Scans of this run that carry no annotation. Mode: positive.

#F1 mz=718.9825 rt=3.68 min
[462.2715,999]  [480.2765,534]  [463.2684,440]  [498.2881,430]  [337.2501,426]  [161.0918,420]  [499.2984,197]  [227.1503,189]  [333.0896,181]  [482.7093,137]  [143.0820,133]  [199.1506,129]  [686.9725,129]  [483.7190,123]

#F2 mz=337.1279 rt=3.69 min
[160.0429,999]  [324.1375,376]  [337.1286,223]  [106.0648,210]  [333.0920,176]  [174.0593,143]  [114.0374,85]  [325.1395,79]  [201.0659,74]  [191.0841,72]  [307.1105,72]  [87.0263,71]  [115.0206,70]  [329.1143,65]

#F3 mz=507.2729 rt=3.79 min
[507.2733,999]  [382.2586,295]  [126.0210,113]  [221.1521,105]  [383.2614,70]  [135.0804,52]  [381.2692,49]  [203.1408,46]  [185.1327,45]  [85.0301,44]  [204.1498,42]  [144.1006,37]  [480.2702,37]  [319.2406,34]

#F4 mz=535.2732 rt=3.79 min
[148.0044,999]  [480.2784,859]  [518.2238,565]  [499.2479,411]  [126.0232,395]  [502.2544,391]  [462.2708,346]  [500.2159,293]  [498.2864,289]  [508.2550,289]  [499.7512,266]  [490.2403,216]  [520.2689,210]  [519.2273,205]

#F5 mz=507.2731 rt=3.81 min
[507.2717,999]  [382.2600,239]  [221.1556,161]  [505.2547,57]  [383.2654,55]  [123.0806,54]  [381.2776,53]  [126.0261,47]  [175.1458,47]  [203.1445,44]  [144.1026,43]  [209.1341,33]  [231.1163,33]  [315.2294,30]

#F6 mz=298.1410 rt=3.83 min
[199.9920,999]  [181.9769,619]  [163.9717,542]  [218.0025,389]  [278.1260,339]  [287.1299,316]  [296.1441,221]  [229.1643,212]  [201.9892,149]  [245.1159,149]  [286.1125,149]  [83.0523,145]  [85.0826,140]  [115.0221,136]

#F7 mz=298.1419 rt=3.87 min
[296.1387,999]  [181.9784,402]  [199.9906,317]  [218.0000,275]  [287.1356,261]  [278.1281,215]  [298.1403,215]  [85.0654,182]  [269.1274,176]  [253.1991,143]  [201.9825,127]  [270.1375,121]  [281.0149,121]  [100.0824,107]

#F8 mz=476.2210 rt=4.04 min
[213.1244,999]  [117.0366,111]  [462.2657,105]  [126.0223,96]  [214.1254,90]  [116.0709,72]  [337.2518,69]  [160.0454,68]  [474.3442,53]  [196.1293,47]  [147.1187,40]  [451.1530,38]  [199.1552,37]  [319.2415,36]

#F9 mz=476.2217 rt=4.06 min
[213.1236,999]  [214.1265,116]  [126.0230,103]  [462.2671,82]  [117.0367,79]  [116.0733,46]  [196.1307,42]  [297.1843,41]  [474.3516,34]  [458.2336,34]  [476.2271,30]  [160.0440,29]  [168.1388,29]  [215.1289,28]

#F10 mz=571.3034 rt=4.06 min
[571.3052,999]  [569.2896,957]  [552.2182,215]  [130.0496,195]  [299.1391,185]  [537.2397,185]  [553.1935,183]  [480.2901,175]  [229.1526,153]  [462.2767,150]  [534.2101,150]  [323.1548,135]  [212.1026,130]  [519.2938,130]

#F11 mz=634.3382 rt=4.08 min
[536.2343,999]  [634.3443,293]  [537.2458,277]  [554.2399,201]  [462.2684,197]  [160.0420,152]  [233.1641,142]  [120.0799,137]  [518.2294,123]  [549.3039,117]  [463.2632,98]  [335.1945,96]  [376.1789,94]  [538.2741,94]

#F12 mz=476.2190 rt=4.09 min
[213.1240,999]  [267.1770,155]  [164.0374,125]  [249.1681,78]  [117.0369,77]  [214.1296,64]  [116.0728,61]  [160.0411,52]  [313.1822,50]  [301.0688,42]  [462.2651,42]  [215.1401,33]  [143.0851,30]  [211.1116,28]

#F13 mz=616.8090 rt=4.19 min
[235.1060,999]  [520.2719,725]  [521.2769,612]  [502.2578,528]  [136.0750,501]  [616.8104,490]  [484.2460,463]  [334.1836,460]  [499.7603,414]  [213.1227,300]  [395.2556,292]  [498.2911,289]  [207.1149,285]  [552.2825,277]

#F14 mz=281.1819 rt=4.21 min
[86.9881,999]  [151.1129,931]  [223.1557,863]  [85.0250,847]  [279.1529,711]  [162.1186,610]  [167.0955,559]  [122.0276,542]  [192.0780,542]  [235.1213,542]  [231.1235,525]  [83.0838,508]  [89.0412,508]  [245.1488,491]

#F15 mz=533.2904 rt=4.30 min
[533.2877,999]  [160.0434,766]  [511.6783,321]  [114.0364,177]  [106.0649,150]  [333.0902,134]  [126.0261,131]  [324.1367,119]  [408.2688,106]  [213.1219,100]  [161.0437,98]  [201.0663,94]  [432.1645,89]  [512.2264,89]

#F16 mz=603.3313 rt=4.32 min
[603.3325,999]  [486.2633,768]  [148.0043,584]  [504.2776,464]  [183.1505,432]  [371.2476,372]  [274.1916,307]  [487.2708,298]  [330.1493,252]  [144.0780,217]  [157.0965,210]  [205.0998,173]  [502.2384,166]  [211.1472,162]

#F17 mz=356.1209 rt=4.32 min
[160.0424,999]  [106.0646,242]  [114.0380,233]  [333.0895,110]  [191.0830,91]  [174.0596,89]  [263.2383,69]  [176.0946,67]  [307.1085,65]  [94.0642,64]  [289.1322,58]  [209.0919,55]  [87.0245,54]  [189.0665,53]

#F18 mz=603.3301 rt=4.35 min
[603.3320,999]  [504.2758,688]  [486.2646,495]  [371.2424,247]  [505.2793,238]  [274.1957,220]  [144.0798,197]  [148.0056,174]  [183.1488,167]  [233.0936,117]  [205.1006,115]  [330.1533,107]  [487.2798,101]  [161.1048,100]

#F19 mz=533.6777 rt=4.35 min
[160.0438,999]  [511.6813,319]  [106.0632,212]  [324.1320,193]  [464.2797,193]  [174.0556,185]  [333.0893,179]  [531.2323,179]  [114.0379,177]  [432.1651,171]  [408.2639,123]  [514.2825,113]  [191.0836,112]  [161.0937,110]

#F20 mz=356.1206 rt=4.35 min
[160.0428,999]  [114.0365,309]  [106.0665,126]  [161.0488,112]  [333.0853,106]  [135.1175,91]  [145.0789,83]  [202.1822,82]  [321.1840,76]  [129.0710,70]  [181.0835,70]  [213.0648,67]  [245.2161,65]  [251.1160,65]

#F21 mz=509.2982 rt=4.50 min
[213.1226,999]  [160.0430,273]  [126.0206,221]  [509.2937,199]  [138.0588,167]  [507.2948,165]  [285.1865,155]  [507.2318,155]  [506.2525,145]  [95.0454,113]  [121.0992,111]  [490.3261,106]  [85.0649,101]  [228.0817,101]

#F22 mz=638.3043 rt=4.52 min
[502.2990,999]  [504.3137,967]  [635.3264,961]  [522.3197,869]  [538.3170,693]  [505.3145,554]  [523.3257,531]  [520.3008,482]  [540.3330,378]  [636.3281,375]  [503.2976,326]  [379.2972,292]  [539.3227,289]  [506.3118,245]

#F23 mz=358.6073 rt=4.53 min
[160.0432,999]  [106.0655,249]  [105.0343,178]  [341.2485,103]  [184.2070,85]  [324.1373,85]  [295.1080,74]  [191.0823,68]  [87.0268,59]  [356.2417,51]  [161.0459,50]  [307.1042,50]  [114.0376,48]  [174.0570,48]

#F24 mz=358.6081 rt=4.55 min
[160.0443,999]  [106.0658,243]  [105.0327,200]  [295.1122,194]  [114.0386,173]  [174.0567,173]  [202.2160,169]  [128.0537,167]  [147.1176,151]  [324.1399,137]  [162.0382,132]  [184.2042,132]  [161.0500,130]  [209.0917,124]

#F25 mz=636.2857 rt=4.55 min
[634.3196,999]  [538.3188,281]  [504.3159,271]  [536.2338,246]  [502.2985,173]  [522.3210,158]  [424.1880,128]  [636.2941,128]  [520.3093,117]  [537.2717,105]  [540.3331,104]  [491.2592,94]  [521.3020,94]  [523.3333,85]

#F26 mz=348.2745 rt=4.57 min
[348.2758,999]  [267.1732,127]  [330.2607,124]  [332.1180,117]  [120.1086,115]  [294.2630,101]  [328.6766,97]  [136.0612,92]  [130.0651,87]  [147.1169,85]  [300.1838,85]  [288.1524,78]  [331.2346,76]  [276.2288,74]

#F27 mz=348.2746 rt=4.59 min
[348.2733,999]  [330.2661,121]  [276.2331,104]  [339.4093,83]  [294.2456,78]  [331.2273,73]  [117.0367,70]  [332.2213,70]  [149.1313,69]  [212.1481,69]  [259.1298,67]  [83.0868,64]  [261.1017,64]  [315.6566,64]

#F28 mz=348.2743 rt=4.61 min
[348.2746,999]  [147.0780,283]  [303.2077,234]  [323.1639,230]  [145.1012,165]  [215.0884,149]  [252.1675,149]  [163.0771,145]  [314.6732,145]  [220.1721,126]  [262.1809,126]  [305.2110,126]  [134.0626,122]  [234.0989,122]

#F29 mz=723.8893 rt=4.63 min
[217.1188,999]  [200.1397,155]  [341.2253,109]  [462.2721,105]  [616.3439,105]  [218.1208,102]  [183.1509,92]  [672.3090,92]  [376.2159,86]  [536.2560,84]  [175.1574,82]  [111.0797,75]  [228.0950,75]  [353.2013,75]

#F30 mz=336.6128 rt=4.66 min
[160.0435,999]  [324.1382,340]  [105.0353,217]  [128.0520,170]  [106.0650,165]  [191.0873,143]  [189.0730,97]  [161.0486,95]  [174.0580,94]  [307.1064,87]  [317.2176,69]  [175.0895,67]  [323.1097,57]  [303.0819,54]

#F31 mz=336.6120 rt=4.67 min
[160.0437,999]  [105.0336,306]  [191.0881,231]  [324.1391,222]  [174.0578,152]  [299.2369,132]  [261.1055,122]  [114.0381,116]  [161.0459,115]  [325.1403,115]  [213.1654,89]  [106.0647,86]  [128.0545,81]  [147.0963,77]

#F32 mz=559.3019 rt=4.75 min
[559.3046,999]  [148.0043,245]  [500.2308,130]  [290.2139,80]  [501.2333,65]  [375.2116,62]  [556.2951,46]  [374.2362,41]  [430.2246,41]  [504.3099,40]  [126.0240,36]  [458.3278,35]  [144.1012,34]  [556.2460,32]

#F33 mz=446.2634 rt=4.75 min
[446.2618,999]  [349.2104,206]  [236.1275,61]  [269.1786,53]  [429.2990,52]  [444.2511,51]  [267.1677,39]  [444.2010,37]  [251.1794,35]  [222.1546,30]  [161.1269,29]  [444.2931,27]  [351.2174,26]  [413.2979,26]

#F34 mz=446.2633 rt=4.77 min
[446.2611,999]  [349.2103,220]  [236.1270,108]  [303.2028,66]  [160.0451,65]  [350.2160,58]  [267.1681,46]  [277.2148,37]  [133.1030,37]  [429.3005,36]  [126.0228,34]  [395.2945,32]  [444.2833,29]  [325.1745,27]

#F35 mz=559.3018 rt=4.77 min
[559.2996,999]  [148.0048,251]  [500.2303,162]  [375.2115,107]  [398.1926,92]  [290.2069,73]  [557.3169,60]  [288.0699,58]  [241.1942,55]  [430.2228,52]  [429.3009,51]  [542.3574,49]  [501.2346,48]  [542.3111,45]

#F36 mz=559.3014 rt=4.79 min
[559.2992,999]  [148.0065,151]  [522.3299,149]  [500.2328,81]  [557.3229,71]  [520.2945,70]  [556.3359,67]  [81.0680,56]  [126.0224,55]  [130.0508,53]  [373.2758,53]  [375.2018,53]  [514.2573,53]  [538.2600,50]

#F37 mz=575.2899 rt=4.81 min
[213.1228,999]  [120.0812,253]  [573.2696,179]  [360.1845,172]  [291.1128,156]  [126.0217,121]  [536.2320,99]  [555.2499,99]  [214.1256,84]  [542.2896,79]  [216.1034,78]  [524.2815,77]  [274.1071,65]  [148.0025,63]

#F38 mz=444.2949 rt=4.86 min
[444.2965,999]  [409.2819,203]  [127.1109,178]  [427.2793,169]  [161.0980,162]  [341.2119,133]  [349.2026,128]  [442.2664,126]  [235.1504,110]  [253.0803,105]  [194.0477,103]  [267.1781,103]  [398.2399,101]  [411.2458,96]

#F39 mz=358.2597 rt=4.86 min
[356.3512,999]  [358.2629,490]  [341.2809,204]  [160.0428,174]  [230.1158,164]  [275.1981,145]  [305.1803,145]  [308.1431,135]  [356.1528,135]  [299.2360,128]  [187.0960,125]  [281.2127,125]  [153.0734,118]  [160.1160,118]

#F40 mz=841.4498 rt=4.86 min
[841.4550,999]  [247.1086,276]  [136.0757,230]  [265.1185,230]  [261.1263,215]  [374.2122,205]  [424.1690,190]  [360.1966,181]  [266.1201,156]  [839.5071,141]  [359.1197,135]  [192.1057,132]  [789.3942,132]  [187.1431,123]

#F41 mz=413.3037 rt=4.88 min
[413.3068,999]  [411.2843,256]  [160.0418,234]  [397.3095,223]  [213.1619,217]  [381.3116,198]  [295.2293,186]  [184.1227,161]  [175.1470,153]  [378.2421,153]  [239.1452,147]  [301.1958,145]  [217.0779,139]  [95.0850,136]

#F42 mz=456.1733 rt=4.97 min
[351.1839,999]  [433.1577,643]  [451.1658,443]  [333.1761,439]  [369.1938,426]  [454.2238,290]  [287.1185,232]  [160.0400,223]  [434.1662,163]  [390.2242,160]  [247.0846,157]  [335.1904,133]  [353.1942,124]  [114.0347,123]

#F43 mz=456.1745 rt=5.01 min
[351.1839,999]  [433.1545,735]  [451.1691,727]  [333.1740,666]  [247.0839,500]  [369.1965,394]  [452.1758,371]  [287.1221,328]  [434.1655,295]  [352.1857,248]  [454.2174,233]  [269.1143,230]  [362.2354,215]  [160.0413,205]

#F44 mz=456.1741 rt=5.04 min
[433.1562,999]  [351.1872,893]  [451.1628,689]  [369.1969,553]  [247.0832,456]  [454.2148,426]  [362.2356,346]  [434.1534,336]  [442.2208,263]  [452.1675,260]  [333.1714,233]  [130.0510,196]  [160.0440,193]  [370.1937,186]

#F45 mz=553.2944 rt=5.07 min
[553.2948,999]  [551.3458,250]  [137.0611,102]  [550.3441,93]  [85.0275,91]  [187.1466,87]  [457.3329,85]  [126.0212,83]  [144.1013,83]  [130.0473,79]  [538.2477,77]  [375.2576,76]  [520.3244,76]  [401.2129,70]

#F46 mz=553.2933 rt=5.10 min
[553.2975,999]  [551.3318,390]  [426.3215,137]  [187.1437,84]  [550.3515,83]  [162.1110,81]  [119.0867,76]  [147.1158,73]  [148.0060,70]  [518.2209,68]  [339.2625,66]  [185.1410,63]  [428.2520,63]  [550.7985,61]

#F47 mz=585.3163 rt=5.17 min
[585.3177,999]  [148.0049,279]  [526.2444,117]  [401.2274,70]  [316.2223,64]  [583.3295,47]  [424.2123,42]  [582.2579,39]  [144.1036,35]  [150.0019,32]  [442.2222,31]  [332.1656,30]  [546.3687,30]  [565.3214,30]

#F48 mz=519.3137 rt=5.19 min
[519.3129,999]  [447.2917,223]  [517.3852,151]  [504.3066,86]  [482.7211,85]  [448.2978,74]  [148.0056,54]  [507.4959,54]  [482.2951,52]  [517.2745,50]  [502.3008,47]  [502.3421,46]  [517.3228,45]  [383.1533,43]

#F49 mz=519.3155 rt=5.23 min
[519.3136,999]  [447.2899,307]  [448.2901,104]  [516.3145,85]  [517.2437,78]  [506.3271,72]  [148.0066,70]  [517.3683,59]  [119.0837,58]  [517.3247,58]  [504.3141,55]  [185.1329,51]  [126.0216,49]  [330.1235,49]

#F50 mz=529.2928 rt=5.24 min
[529.2944,999]  [130.0532,74]  [308.1843,70]  [508.3282,64]  [527.2636,64]  [307.1966,62]  [177.1654,60]  [526.2444,59]  [126.0260,57]  [527.3405,53]  [161.1407,48]  [352.2540,48]  [88.0426,47]  [166.1274,47]

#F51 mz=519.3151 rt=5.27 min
[519.3141,999]  [447.2921,819]  [517.3096,326]  [504.3151,295]  [126.0219,198]  [517.2841,183]  [160.0430,177]  [500.2980,157]  [121.1012,146]  [158.0618,146]  [175.1482,140]  [191.1450,140]  [149.1325,137]  [506.3278,129]

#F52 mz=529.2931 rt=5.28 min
[529.2916,999]  [527.2812,189]  [429.2939,150]  [307.1874,122]  [526.2382,115]  [204.1072,104]  [107.0480,95]  [249.1626,95]  [327.1822,94]  [527.3329,94]  [187.1488,91]  [147.1156,87]  [85.0229,82]  [526.3420,76]

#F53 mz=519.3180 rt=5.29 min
[519.3188,999]  [447.2957,454]  [517.2852,288]  [516.2680,272]  [503.2961,191]  [185.1359,182]  [159.1158,179]  [201.1658,172]  [463.2847,163]  [303.1219,160]  [319.1992,160]  [499.2848,160]  [501.2447,160]  [171.1159,147]

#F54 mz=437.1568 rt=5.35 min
[160.0432,999]  [435.2350,235]  [259.0728,225]  [145.1008,187]  [333.0898,187]  [201.0647,155]  [419.2350,155]  [435.2769,143]  [221.1497,141]  [106.0670,138]  [417.2209,124]  [127.0083,121]  [173.0771,119]  [162.0375,112]

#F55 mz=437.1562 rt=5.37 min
[160.0446,999]  [435.2374,743]  [106.0648,434]  [333.0935,327]  [213.0689,162]  [121.1025,160]  [435.2863,150]  [175.0869,142]  [403.2387,140]  [437.1560,137]  [382.1923,114]  [213.1693,112]  [435.1886,112]  [419.2548,109]

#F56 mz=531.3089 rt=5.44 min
[531.3099,999]  [130.0461,268]  [529.2897,185]  [529.3491,122]  [295.1812,104]  [528.3566,88]  [472.8418,85]  [361.2210,71]  [467.3271,68]  [144.1102,65]  [169.1074,65]  [165.0797,63]  [172.1282,62]  [349.2026,60]

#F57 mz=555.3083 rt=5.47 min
[555.3094,999]  [130.0488,104]  [189.1645,76]  [144.1016,69]  [85.0274,49]  [553.2847,47]  [552.3273,45]  [243.1424,44]  [122.0262,39]  [502.2945,38]  [184.0770,27]  [190.1658,27]  [299.1444,25]  [426.2735,25]

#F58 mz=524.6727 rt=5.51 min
[160.0424,999]  [524.6727,332]  [333.0928,198]  [506.3280,152]  [114.0378,136]  [259.0734,87]  [122.0270,72]  [161.0439,71]  [425.3136,71]  [217.0678,69]  [213.0667,67]  [349.2870,63]  [201.0710,61]  [208.1069,61]

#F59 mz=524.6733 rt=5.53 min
[160.0426,999]  [524.6740,430]  [333.0911,175]  [506.3281,135]  [114.0367,84]  [106.0647,78]  [122.0285,76]  [162.0390,75]  [161.0463,74]  [522.3235,72]  [173.0735,67]  [201.0655,62]  [259.0714,50]  [213.0642,41]

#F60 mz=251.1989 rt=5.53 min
[251.1996,999]  [85.0249,200]  [93.0694,175]  [232.1264,170]  [174.9870,160]  [121.0986,155]  [178.9676,140]  [243.1064,140]  [160.0441,135]  [109.0658,120]  [104.1061,115]  [157.0283,110]  [243.1866,110]  [219.1030,105]

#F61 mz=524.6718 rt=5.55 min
[160.0432,999]  [524.6725,452]  [333.0927,154]  [201.0670,106]  [259.0725,97]  [506.3289,86]  [504.3177,79]  [173.0717,74]  [507.3305,62]  [161.0433,61]  [175.1501,60]  [334.0927,60]  [106.0654,59]  [407.1342,58]

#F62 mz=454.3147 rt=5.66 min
[454.3136,999]  [452.2078,222]  [121.0993,185]  [145.1008,155]  [417.2673,153]  [440.2514,153]  [452.3004,147]  [135.1188,134]  [432.1758,134]  [452.1450,134]  [452.2532,121]  [99.0808,118]  [353.2075,110]  [223.1690,107]

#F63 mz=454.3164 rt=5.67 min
[454.3137,999]  [312.2909,131]  [452.2053,123]  [99.0796,111]  [399.2322,87]  [380.1967,85]  [437.2812,82]  [384.2786,78]  [439.2314,78]  [133.0631,77]  [277.2155,77]  [145.1032,66]  [227.0849,63]  [195.1393,58]

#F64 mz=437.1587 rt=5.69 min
[160.0424,999]  [333.0907,262]  [161.0468,215]  [114.0375,193]  [382.1851,111]  [157.0774,109]  [106.0658,107]  [162.0404,99]  [175.0849,99]  [146.0585,96]  [437.1552,94]  [165.1321,89]  [335.0938,87]  [173.0686,86]

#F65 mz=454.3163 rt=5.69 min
[454.3125,999]  [452.2153,229]  [436.2152,192]  [312.2901,178]  [279.1534,170]  [434.8507,155]  [192.1032,152]  [317.2220,141]  [164.0412,137]  [452.3206,137]  [294.2852,126]  [95.0858,122]  [304.1042,122]  [123.0747,118]

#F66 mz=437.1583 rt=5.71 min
[160.0430,999]  [333.0892,384]  [175.0854,340]  [114.0389,310]  [161.0421,255]  [382.1910,239]  [304.1106,192]  [106.0628,156]  [350.1166,156]  [435.2209,151]  [437.1531,145]  [259.0687,143]  [253.1961,140]  [218.0327,137]

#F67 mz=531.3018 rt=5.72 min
[415.3207,999]  [397.3064,817]  [413.3078,672]  [531.3088,638]  [416.3195,209]  [414.3011,207]  [398.3069,185]  [197.0801,183]  [159.1193,178]  [303.2336,117]  [395.2949,106]  [133.1029,105]  [145.1022,103]  [309.2119,99]

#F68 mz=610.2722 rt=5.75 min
[587.2532,999]  [489.2902,891]  [569.2416,884]  [471.2777,564]  [433.3292,517]  [472.2830,367]  [415.3188,299]  [588.2525,240]  [453.2658,216]  [473.2764,197]  [570.2444,174]  [454.2675,165]  [397.3115,160]  [357.2719,153]

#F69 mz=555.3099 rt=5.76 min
[555.3093,999]  [455.3135,481]  [456.3132,137]  [85.0282,108]  [130.0865,59]  [333.2024,50]  [454.2990,44]  [144.1054,42]  [243.1419,28]  [247.1538,28]  [378.2881,27]  [139.0709,25]  [274.1114,25]  [122.0269,25]

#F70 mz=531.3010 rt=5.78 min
[415.3195,999]  [397.3093,753]  [413.3022,538]  [531.3052,511]  [398.3195,409]  [529.3742,317]  [529.3107,223]  [529.2305,220]  [416.3223,218]  [159.1210,194]  [414.3042,176]  [528.3563,176]  [151.1163,163]  [513.3224,163]

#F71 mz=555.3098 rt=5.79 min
[555.3080,999]  [455.3144,364]  [456.3185,256]  [333.2050,112]  [131.0710,91]  [189.1658,77]  [553.3198,64]  [231.1749,59]  [474.3266,59]  [279.2256,58]  [95.0856,54]  [103.0804,54]  [133.0999,52]  [279.1300,52]

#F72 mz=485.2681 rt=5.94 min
[162.1133,999]  [485.2713,433]  [465.2874,259]  [483.2708,229]  [119.0864,212]  [126.0231,163]  [159.1202,163]  [426.1877,161]  [289.1264,147]  [186.1007,139]  [313.2757,139]  [161.1308,131]  [482.2747,122]  [324.1663,117]

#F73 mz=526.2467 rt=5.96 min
[197.0807,999]  [526.2484,347]  [237.1086,110]  [198.0869,107]  [401.2312,83]  [330.1751,69]  [126.0257,54]  [276.1234,53]  [263.1271,49]  [195.1026,46]  [182.0616,43]  [235.0960,42]  [215.1111,39]  [95.0855,36]

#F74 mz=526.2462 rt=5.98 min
[197.0812,999]  [526.2503,250]  [198.0829,100]  [263.1293,65]  [276.1266,59]  [237.1120,57]  [126.0210,50]  [151.1137,50]  [524.3394,48]  [123.1163,46]  [231.1021,43]  [208.0718,42]  [401.2288,42]  [99.0811,42]

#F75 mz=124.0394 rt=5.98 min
[124.0404,999]  [109.0272,103]

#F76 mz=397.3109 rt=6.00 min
[397.3148,999]  [133.1008,383]  [227.1826,221]  [263.2021,221]  [109.1031,213]  [299.1391,208]  [179.1494,204]  [279.2416,204]  [341.2133,200]  [147.1113,196]  [205.1603,196]  [145.0991,183]  [307.1765,170]  [395.2169,166]

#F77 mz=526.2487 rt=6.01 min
[197.0807,999]  [526.2481,201]  [198.0863,130]  [401.2334,101]  [477.2044,93]  [235.0980,85]  [342.1739,80]  [119.0873,75]  [277.2244,75]  [506.3339,75]  [126.0206,73]  [524.3155,71]  [241.1986,67]  [183.0890,65]

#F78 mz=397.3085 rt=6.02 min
[397.3091,999]  [159.1174,232]  [81.0686,228]  [145.1007,221]  [109.1019,205]  [300.1446,190]  [395.2886,190]  [131.0830,178]  [279.2389,178]  [199.1476,174]  [147.1173,170]  [395.2375,159]  [95.0877,155]  [86.0955,147]

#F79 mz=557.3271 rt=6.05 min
[557.3236,999]  [335.2221,109]  [130.0864,47]  [336.2253,42]  [144.1010,39]  [85.0268,30]  [185.1452,29]  [233.1857,28]  [179.1434,27]  [149.1310,26]  [274.1143,24]  [536.7521,24]  [197.0581,23]  [380.2809,23]

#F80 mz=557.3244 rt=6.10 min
[557.3238,999]  [555.3145,123]  [277.1808,93]  [335.2221,86]  [554.3025,83]  [242.1935,81]  [555.4308,79]  [555.2394,74]  [341.2263,67]  [554.3619,62]  [365.3250,60]  [122.0613,59]  [274.1212,58]  [150.1032,56]

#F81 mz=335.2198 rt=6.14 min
[335.2169,999]  [245.1913,166]  [333.2165,150]  [317.2110,111]  [208.9946,95]  [115.0534,90]  [246.2061,81]  [257.2007,79]  [305.2273,79]  [312.8319,79]  [140.1456,74]  [253.1936,74]  [326.1812,74]  [316.1930,72]

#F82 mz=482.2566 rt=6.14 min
[162.0227,999]  [480.3111,619]  [180.0326,519]  [464.2833,519]  [482.2632,392]  [279.2372,367]  [164.0153,303]  [461.1841,295]  [159.1157,287]  [81.0676,270]  [164.0382,257]  [225.0662,232]  [231.2145,232]  [138.0202,228]

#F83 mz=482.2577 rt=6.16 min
[180.0326,999]  [162.0218,591]  [480.2299,466]  [480.3095,459]  [482.2586,441]  [121.1012,415]  [464.2833,364]  [138.0237,275]  [95.0827,253]  [120.0106,253]  [279.2309,253]  [458.1869,253]  [479.2603,224]  [177.1695,220]

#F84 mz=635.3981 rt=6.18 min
[635.3980,999]  [563.3760,401]  [536.2350,217]  [633.3063,176]  [126.0226,163]  [633.3608,155]  [633.4108,130]  [457.3268,118]  [564.3633,118]  [330.1716,115]  [205.1582,102]  [358.1838,100]  [542.2451,100]  [206.0497,79]

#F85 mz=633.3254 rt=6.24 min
[330.1714,999]  [633.3251,400]  [536.2382,320]  [630.3930,268]  [126.0236,257]  [442.2971,206]  [537.2434,206]  [508.2996,204]  [631.3110,196]  [205.1576,188]  [631.3788,179]  [331.1693,157]  [385.3177,121]  [563.3766,118]

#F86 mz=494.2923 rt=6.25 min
[494.2900,999]  [126.0239,357]  [492.3115,266]  [492.2439,253]  [491.3102,212]  [135.1180,205]  [221.1175,183]  [351.2655,168]  [369.2902,168]  [213.1633,158]  [168.1923,145]  [416.2116,136]  [252.1273,133]  [349.2451,133]

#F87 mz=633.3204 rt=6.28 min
[330.1746,999]  [205.1578,687]  [536.2463,598]  [563.3679,464]  [195.1155,317]  [299.1428,299]  [331.1758,294]  [332.1735,254]  [442.2976,227]  [631.2889,219]  [215.0992,210]  [613.3259,210]  [615.4000,192]  [564.3860,187]

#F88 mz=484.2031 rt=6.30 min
[461.1859,999]  [379.1114,752]  [397.2279,509]  [464.2837,431]  [161.1336,396]  [443.1790,360]  [479.1904,360]  [482.3555,317]  [482.2807,298]  [379.2165,294]  [462.1901,239]  [481.2363,235]  [465.3041,231]  [481.3393,227]

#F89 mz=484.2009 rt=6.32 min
[461.1876,999]  [482.3463,523]  [479.1960,294]  [369.2006,250]  [379.2131,199]  [484.2057,180]  [229.0746,139]  [481.2748,109]  [465.2874,107]  [297.1382,103]  [462.1898,100]  [149.1363,98]  [279.0578,98]  [464.2823,96]

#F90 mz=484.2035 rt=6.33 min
[461.1830,999]  [482.3485,310]  [462.1876,195]  [351.1820,169]  [379.2196,151]  [443.1796,146]  [353.2031,142]  [481.2717,129]  [279.2334,120]  [231.0869,113]  [247.0811,105]  [269.1129,102]  [297.0724,97]  [397.2240,95]

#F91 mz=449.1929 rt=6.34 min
[449.1978,999]  [447.2759,268]  [125.9362,250]  [99.0780,166]  [149.1312,145]  [411.2914,145]  [309.2412,141]  [169.1010,129]  [305.2448,118]  [135.1161,116]  [179.1419,114]  [263.1766,109]  [429.2410,98]  [111.0799,93]

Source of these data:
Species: Mus musculus
Acquired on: maXis
Preparation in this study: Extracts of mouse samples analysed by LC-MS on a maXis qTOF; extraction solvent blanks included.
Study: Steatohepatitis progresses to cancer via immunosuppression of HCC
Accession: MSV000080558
